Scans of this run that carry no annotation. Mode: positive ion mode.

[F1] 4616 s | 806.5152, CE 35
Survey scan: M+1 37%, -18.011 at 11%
225.8271 (5), 380.9464 (6), 577.1874 (9), 591.2626 (6), 599.5289 (5), 613.7385 (4), 620.9999 (4), 629.6234 (7), 638.4628 (2), 639.1611 (9), 643.3129 (5), 651.5259 (5), 666.2929 (3), 670.1903 (18), 677.6346 (5), 705.6696 (8), 722.4951 (3), 725.0746 (13), 743.2313 (3), 752.3006 (17), 762.3046 (6), 768.0749 (3), 770.0352 (27), 770.6516 (6), 771.7109 (10), 788.2130 (100), 788.9105 (12)

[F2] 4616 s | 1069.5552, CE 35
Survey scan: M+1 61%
972.3037 (11), 1009.8905 (14), 1050.8418 (100)

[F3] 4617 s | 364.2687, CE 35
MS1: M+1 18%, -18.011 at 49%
112.9207 (10), 127.0561 (7), 131.1043 (8), 157.0936 (6), 161.1967 (16), 163.0562 (8), 165.0158 (11), 175.0065 (13), 183.1649 (13), 184.0190 (11), 185.0749 (16), 197.1964 (8), 209.0488 (12), 223.1723 (9), 249.2519 (13), 259.0673 (20), 268.3064 (12), 273.1393 (6), 277.0722 (11), 305.2678 (14), 328.0805 (17), 328.8983 (15), 329.8975 (6), 333.2288 (16), 337.2924 (7), 341.0055 (10), 346.1148 (100), 347.0805 (26)

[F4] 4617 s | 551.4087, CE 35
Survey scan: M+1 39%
230.0564 (8), 335.1074 (4), 363.3359 (15), 377.3713 (10), 402.9681 (2), 406.7859 (28), 407.4089 (100), 435.2569 (11), 447.4225 (4), 448.6903 (10), 452.3151 (6), 461.3868 (7), 505.3130 (7), 533.0487 (8), 533.7249 (4), 534.3616 (8)

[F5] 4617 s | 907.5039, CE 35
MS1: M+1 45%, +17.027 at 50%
397.3715 (12), 406.8052 (21), 500.1611 (15), 628.0630 (28), 711.8936 (16), 749.8390 (32), 828.5867 (39), 829.3093 (13), 850.2073 (34), 854.6417 (19), 888.7174 (37), 889.4368 (100)

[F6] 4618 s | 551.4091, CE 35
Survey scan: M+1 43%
217.1896 (6), 240.0613 (4), 255.2358 (8), 259.2760 (11), 281.0171 (5), 339.0314 (4), 341.4055 (4), 371.3658 (4), 375.9736 (3), 378.7752 (4), 403.3424 (6), 407.3551 (100), 416.3751 (5), 423.1755 (3), 451.2596 (3), 453.4861 (4), 469.7433 (5), 480.2343 (3), 491.2665 (5), 505.1905 (8), 510.2401 (4), 515.3337 (4), 515.9457 (3), 532.7272 (12), 533.6702 (7), 534.3691 (3), 535.5580 (6), 542.6636 (10)

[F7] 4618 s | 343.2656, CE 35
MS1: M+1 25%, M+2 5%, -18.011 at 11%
307.2927 (5), 325.2688 (100)

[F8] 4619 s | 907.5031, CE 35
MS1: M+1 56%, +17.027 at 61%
425.2767 (100), 453.4468 (91), 496.0246 (64), 591.4472 (58), 827.7311 (68), 843.3450 (67), 853.2543 (29), 869.0421 (94), 870.7659 (21), 888.7860 (74), 889.6553 (32)

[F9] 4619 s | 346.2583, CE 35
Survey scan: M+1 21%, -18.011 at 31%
133.1311 (7), 167.0274 (5), 183.1877 (4), 189.0211 (3), 191.2345 (6), 207.0867 (4), 210.8862 (4), 222.9409 (7), 224.7781 (4), 227.1656 (5), 231.2766 (3), 234.8080 (8), 251.3086 (9), 253.2403 (13), 275.2862 (30), 293.2993 (24), 297.1146 (11), 309.3329 (5), 310.1954 (15), 310.8444 (21), 314.9771 (6), 315.8581 (5), 324.9323 (5), 327.1977 (8), 328.2328 (100), 329.1523 (30), 337.2914 (4), 340.6772 (13)

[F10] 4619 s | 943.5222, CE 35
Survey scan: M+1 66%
360.2740 (9), 362.7202 (28), 440.8461 (32), 441.4697 (42), 597.4206 (17), 700.9163 (58), 714.0059 (22), 730.5991 (46), 763.6448 (39), 780.9506 (23), 797.3339 (100), 839.4545 (21), 897.5572 (86), 912.7078 (53)

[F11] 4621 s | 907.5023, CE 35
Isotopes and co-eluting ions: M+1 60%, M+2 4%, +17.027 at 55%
417.0723 (14), 548.9508 (37), 565.5320 (34), 595.0915 (31), 652.9691 (100), 660.1848 (31), 748.3481 (55), 772.6567 (28), 845.5709 (14), 853.5877 (65), 862.6348 (32), 869.8461 (65)

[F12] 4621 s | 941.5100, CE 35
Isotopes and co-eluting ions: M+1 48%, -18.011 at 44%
335.2463 (34), 423.4585 (32), 533.3743 (16), 595.3378 (34), 656.5423 (36), 659.4580 (41), 777.3947 (68), 778.8518 (46), 828.6794 (27), 877.3186 (44), 887.4008 (100), 903.4398 (52), 911.1099 (20)

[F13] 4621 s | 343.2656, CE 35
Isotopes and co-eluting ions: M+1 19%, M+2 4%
307.2298 (4), 325.2763 (100)

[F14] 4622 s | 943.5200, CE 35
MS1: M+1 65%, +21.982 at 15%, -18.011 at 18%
365.0135 (21), 461.3959 (35), 497.0433 (40), 599.4037 (76), 647.6808 (82), 716.0532 (100), 720.4547 (97), 850.8229 (82), 925.5616 (92)

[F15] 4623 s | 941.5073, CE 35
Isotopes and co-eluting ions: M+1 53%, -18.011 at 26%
318.8810 (68), 390.8722 (55), 685.6493 (35), 695.1352 (26), 865.3745 (17), 883.6613 (100), 908.8383 (80), 923.4424 (70)

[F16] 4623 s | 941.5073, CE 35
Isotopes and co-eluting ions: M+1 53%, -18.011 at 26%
423.4680 (30), 435.4808 (29), 541.1378 (54), 843.7403 (28), 868.6203 (17), 884.2087 (53), 912.1434 (31), 924.7076 (100)

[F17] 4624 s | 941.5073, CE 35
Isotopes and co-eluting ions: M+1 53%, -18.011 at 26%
480.4736 (23), 482.5231 (14), 605.1537 (16), 783.4394 (30), 797.1782 (96), 853.4896 (16), 879.3129 (100), 907.1179 (47), 924.4730 (22), 925.5346 (28)

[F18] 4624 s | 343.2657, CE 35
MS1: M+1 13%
307.3034 (3), 325.2215 (100)

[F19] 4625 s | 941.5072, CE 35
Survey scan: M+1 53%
483.2465 (51), 499.2509 (47), 548.6467 (16), 567.4538 (87), 611.6729 (20), 634.3022 (100), 639.5539 (70), 693.3647 (63), 773.7914 (35), 785.3580 (31), 896.6708 (18), 905.3187 (16), 913.7649 (97), 923.1964 (48)

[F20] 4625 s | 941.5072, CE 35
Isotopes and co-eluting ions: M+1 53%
529.7967 (72), 530.4189 (24), 585.9250 (33), 784.6744 (57), 844.2780 (100), 864.8948 (66)

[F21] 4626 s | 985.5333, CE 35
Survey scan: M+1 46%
281.0384 (46), 325.9142 (9), 397.1493 (16), 517.4122 (12), 731.8140 (25), 965.7780 (25), 968.0660 (100)

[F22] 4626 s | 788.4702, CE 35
225.2013 (2), 279.1445 (2), 306.7654 (2), 308.9642 (4), 313.2585 (6), 323.1616 (5), 351.1228 (3), 353.3177 (4), 387.6816 (3), 396.9676 (2), 401.0526 (6), 403.1584 (5), 529.5792 (3), 533.1110 (3), 551.2528 (4), 577.4614 (8), 621.1937 (6), 630.3041 (11), 646.6148 (2), 652.4948 (11), 670.1103 (6), 727.2842 (2), 752.4180 (23), 753.1804 (5), 770.5306 (50), 771.3481 (100)

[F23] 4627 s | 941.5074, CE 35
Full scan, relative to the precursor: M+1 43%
864.8751 (21), 870.4101 (63), 906.1975 (42), 909.3686 (64), 924.5564 (100)

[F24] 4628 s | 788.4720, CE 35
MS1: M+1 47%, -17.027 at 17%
264.9892 (2), 269.0508 (4), 299.1638 (2), 312.9623 (4), 358.9014 (2), 397.2074 (3), 441.2513 (2), 445.1354 (2), 489.0042 (3), 491.4627 (3), 507.1483 (3), 532.9736 (3), 551.5660 (2), 621.2064 (2), 630.2416 (13), 639.5240 (3), 647.4077 (3), 652.5353 (5), 667.3854 (6), 670.0231 (7), 683.2145 (3), 727.3309 (4), 734.3499 (6), 751.7470 (3), 752.4695 (22), 770.5625 (46), 771.4233 (100)

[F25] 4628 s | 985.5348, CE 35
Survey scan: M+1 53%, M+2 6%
581.5463 (19), 815.2480 (29), 838.8763 (100), 933.7096 (24), 949.0649 (62)

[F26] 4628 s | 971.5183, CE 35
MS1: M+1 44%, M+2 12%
469.5195 (27), 525.0583 (36), 629.2883 (24), 644.8572 (26), 681.5259 (30), 825.6939 (100), 935.1413 (38)

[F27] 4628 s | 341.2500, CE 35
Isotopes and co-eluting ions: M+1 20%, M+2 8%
295.0641 (2), 323.2439 (100)

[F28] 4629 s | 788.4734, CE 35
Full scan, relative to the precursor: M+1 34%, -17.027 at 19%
264.8521 (3), 269.0545 (5), 297.1875 (4), 312.9901 (2), 353.1221 (4), 441.1613 (2), 485.0385 (3), 489.2305 (3), 532.7841 (2), 611.3705 (3), 612.4589 (2), 629.5574 (3), 630.4341 (7), 652.6075 (8), 667.2657 (5), 670.1852 (4), 727.6868 (2), 752.2453 (17), 770.5369 (40), 771.3548 (100)

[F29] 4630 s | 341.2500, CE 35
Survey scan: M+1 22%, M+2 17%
189.1256 (3), 191.1214 (2), 210.9834 (2), 295.2028 (2), 305.2651 (5), 323.3258 (100)

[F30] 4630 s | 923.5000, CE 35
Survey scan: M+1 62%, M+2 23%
336.7290 (45), 405.3810 (32), 422.2698 (13), 423.3361 (65), 566.6534 (9), 581.3114 (35), 599.5173 (43), 706.2389 (25), 725.4009 (100), 743.2236 (15), 867.5674 (54), 886.8505 (15), 905.7020 (41)

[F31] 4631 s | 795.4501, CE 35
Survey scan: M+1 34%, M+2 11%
365.3056 (10), 439.4411 (37), 451.1291 (32), 455.6943 (28), 468.2552 (22), 469.4980 (27), 471.3423 (12), 479.4446 (29), 493.3112 (12), 505.1267 (51), 508.2083 (36), 530.6574 (66), 537.2274 (19), 581.3724 (49), 596.8282 (36), 597.4824 (100), 599.2390 (54), 633.6510 (55), 643.4951 (95), 664.1283 (38), 690.0438 (16), 717.1228 (39), 721.3795 (24), 731.4008 (34), 759.4908 (69), 766.9197 (29), 768.0624 (74)

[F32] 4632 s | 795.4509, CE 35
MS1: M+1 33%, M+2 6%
234.7865 (41), 563.1440 (29), 581.4305 (28), 637.3942 (80), 673.4186 (15), 777.4225 (100)

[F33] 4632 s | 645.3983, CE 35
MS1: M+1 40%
183.9980 (11), 360.3408 (44), 395.1674 (34), 409.4866 (20), 425.0154 (22), 437.4027 (49), 478.9116 (21), 509.3945 (15), 523.3543 (42), 524.2867 (20), 526.2896 (29), 534.6086 (18), 555.0352 (38), 560.8692 (15), 569.4058 (10), 572.4856 (18), 580.3631 (18), 581.2836 (100), 592.0283 (18), 599.5749 (35), 609.5676 (53), 610.6950 (40), 614.6467 (42), 618.2896 (16), 626.6351 (35), 627.6716 (30), 628.5248 (28), 636.2056 (17)

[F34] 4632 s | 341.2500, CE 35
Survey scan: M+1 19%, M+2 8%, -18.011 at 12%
134.9102 (2), 299.2370 (2), 305.1948 (4), 323.3213 (100), 332.3394 (2)

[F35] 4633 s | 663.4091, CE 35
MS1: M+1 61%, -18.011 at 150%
274.9720 (27), 327.2536 (12), 440.1591 (42), 463.8333 (27), 518.4066 (14), 551.3544 (40), 589.2957 (60), 601.2287 (13), 607.5190 (100), 614.5287 (22), 618.3455 (21), 619.3224 (20), 626.7791 (14), 645.5539 (12)

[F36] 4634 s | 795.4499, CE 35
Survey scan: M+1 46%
271.0710 (33), 383.4633 (87), 455.2841 (11), 464.7081 (48), 535.5574 (92), 551.3079 (57), 581.2672 (100), 597.4537 (38), 599.3796 (17), 621.1799 (29), 697.4631 (35), 734.8854 (63), 777.6036 (69)

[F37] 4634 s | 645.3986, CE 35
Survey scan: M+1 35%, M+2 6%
341.3311 (29), 349.3986 (90), 455.2017 (29), 474.5378 (66), 505.3747 (38), 529.0632 (23), 556.0312 (29), 599.3581 (93), 603.4493 (55), 606.6356 (52), 608.3058 (55), 609.3541 (75), 627.1553 (100)

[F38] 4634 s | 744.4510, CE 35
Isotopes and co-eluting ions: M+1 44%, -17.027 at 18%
251.2639 (3), 269.1854 (4), 295.1906 (5), 297.2255 (2), 312.8509 (2), 396.7655 (6), 401.0054 (3), 517.4805 (2), 533.1434 (3), 535.3326 (6), 623.5483 (3), 639.3712 (6), 683.4181 (9), 705.8457 (3), 727.2754 (100)

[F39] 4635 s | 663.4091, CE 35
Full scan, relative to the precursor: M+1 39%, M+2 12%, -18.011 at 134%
380.2731 (8), 416.1343 (13), 459.4966 (48), 499.8845 (100), 516.4516 (8), 523.4154 (12), 533.6992 (8), 539.1984 (78), 539.8258 (8), 581.6125 (5), 589.6325 (31), 607.0176 (8), 607.6825 (33), 609.8225 (9), 617.3343 (16), 627.0903 (30), 631.8271 (8), 644.6988 (43)

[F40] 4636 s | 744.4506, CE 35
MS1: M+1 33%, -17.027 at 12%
264.9288 (5), 312.8063 (4), 315.3616 (3), 343.2096 (4), 357.1519 (5), 440.9681 (4), 445.1818 (3), 491.2696 (4), 507.3484 (5), 520.2858 (2), 595.3800 (3), 655.4675 (4), 683.3723 (3), 727.3237 (100)

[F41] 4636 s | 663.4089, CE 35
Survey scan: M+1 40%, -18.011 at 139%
271.2574 (11), 298.3710 (10), 305.1665 (19), 322.7342 (33), 351.3378 (13), 352.3752 (9), 378.1276 (29), 439.7636 (16), 449.2627 (12), 480.8724 (11), 481.5032 (24), 487.5735 (6), 491.2009 (14), 510.5946 (28), 511.3158 (41), 551.4453 (11), 580.1318 (9), 581.5311 (38), 589.9517 (17), 593.9453 (20), 599.3549 (12), 604.4279 (9), 607.2466 (100), 609.8877 (6), 617.3149 (15), 626.8055 (7), 633.7159 (8), 644.7656 (60)

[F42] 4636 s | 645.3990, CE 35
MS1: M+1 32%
317.2106 (14), 322.1212 (17), 349.3311 (31), 381.1183 (19), 391.3010 (11), 401.2797 (24), 407.6714 (15), 410.8409 (12), 423.3110 (41), 451.4006 (45), 453.6779 (15), 464.1872 (7), 482.4346 (30), 487.1743 (8), 505.1844 (8), 523.7486 (8), 561.3890 (13), 581.4567 (100), 598.6143 (11), 599.6629 (40), 602.5597 (8), 609.1487 (29), 614.1951 (7), 620.2310 (25), 627.3054 (69)

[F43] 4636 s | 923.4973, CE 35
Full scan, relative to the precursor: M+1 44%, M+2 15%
423.7014 (46), 566.7563 (56), 890.4999 (100), 905.4047 (27)

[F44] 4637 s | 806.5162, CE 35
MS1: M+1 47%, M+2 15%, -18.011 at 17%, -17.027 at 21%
355.4349 (17), 463.0026 (29), 613.6561 (100), 647.2518 (25), 688.3786 (42), 771.4086 (15), 780.5653 (60), 788.0506 (68), 789.5284 (98)

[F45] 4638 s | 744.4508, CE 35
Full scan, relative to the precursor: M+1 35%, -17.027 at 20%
264.8982 (2), 269.1704 (3), 296.8911 (2), 309.1578 (3), 313.1232 (5), 353.0220 (4), 445.3372 (7), 623.1634 (4), 639.3532 (6), 683.2905 (5), 708.8835 (3), 727.2907 (100)

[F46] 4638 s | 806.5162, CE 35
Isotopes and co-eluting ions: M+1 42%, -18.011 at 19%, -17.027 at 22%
340.4032 (11), 419.2723 (14), 489.4625 (10), 498.1931 (21), 511.3027 (10), 562.0582 (13), 572.3552 (30), 591.1645 (27), 609.3382 (8), 611.6990 (37), 629.1653 (23), 630.3742 (69), 647.1744 (8), 648.1971 (16), 655.5339 (36), 670.6192 (27), 677.5436 (13), 683.9146 (13), 688.3482 (11), 742.3798 (13), 769.8479 (22), 770.4938 (8), 787.4938 (43), 788.4943 (100), 789.2982 (15), 791.2266 (10)

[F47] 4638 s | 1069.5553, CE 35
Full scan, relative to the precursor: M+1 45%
738.7792 (91), 755.2900 (46), 869.4341 (50), 972.8295 (41), 1031.5695 (100), 1051.4314 (81)

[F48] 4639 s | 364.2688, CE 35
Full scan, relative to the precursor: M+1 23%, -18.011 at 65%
109.0890 (5), 121.0612 (5), 122.9207 (7), 134.1274 (13), 135.1146 (8), 147.0823 (6), 149.0414 (9), 191.8604 (7), 195.0905 (6), 203.0974 (5), 205.1258 (8), 207.0492 (7), 237.2637 (11), 273.8070 (6), 277.2421 (8), 279.1047 (11), 281.0973 (9), 288.0517 (7), 295.0419 (9), 297.3127 (5), 304.2552 (12), 313.8738 (11), 314.9225 (19), 320.1053 (9), 328.6818 (16), 346.3137 (100), 347.2743 (8), 355.3744 (7)

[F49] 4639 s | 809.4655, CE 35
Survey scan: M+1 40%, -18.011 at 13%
400.3421 (89), 452.4590 (90), 459.2433 (23), 463.2911 (35), 486.1113 (74), 581.7903 (100), 650.0562 (47), 706.7488 (28), 724.2781 (26), 737.1755 (21), 764.3555 (51), 771.3264 (22), 773.6213 (31), 790.8365 (29), 791.5270 (87)

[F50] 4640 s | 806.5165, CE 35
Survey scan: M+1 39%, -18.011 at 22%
294.8967 (19), 402.7623 (33), 612.5797 (17), 629.0814 (8), 647.8090 (37), 648.7083 (9), 670.3407 (6), 685.3562 (10), 735.9949 (5), 746.4948 (10), 747.3908 (19), 752.4391 (100), 762.3024 (16), 769.3254 (29), 770.6170 (24), 787.4838 (66), 788.2912 (88)

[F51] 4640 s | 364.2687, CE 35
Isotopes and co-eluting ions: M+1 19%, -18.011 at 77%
109.0196 (8), 134.8898 (59), 137.0956 (20), 138.8644 (9), 165.0818 (19), 169.1479 (23), 183.8700 (8), 195.1283 (11), 196.1810 (7), 209.0120 (27), 211.1377 (8), 217.2103 (14), 229.0743 (14), 237.0968 (16), 240.2060 (13), 275.9268 (11), 278.3340 (8), 289.7721 (11), 295.7471 (16), 298.3187 (34), 301.2620 (16), 311.1849 (18), 323.0971 (9), 328.3817 (46), 331.9562 (11), 343.7959 (12), 346.1114 (100), 347.0499 (19)

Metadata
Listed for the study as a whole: food metagenome, blank sample
MS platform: LTQ-FT (Thermo Fisher Scientific)
Sample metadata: food: Tofu; organism: food metagenome
Study: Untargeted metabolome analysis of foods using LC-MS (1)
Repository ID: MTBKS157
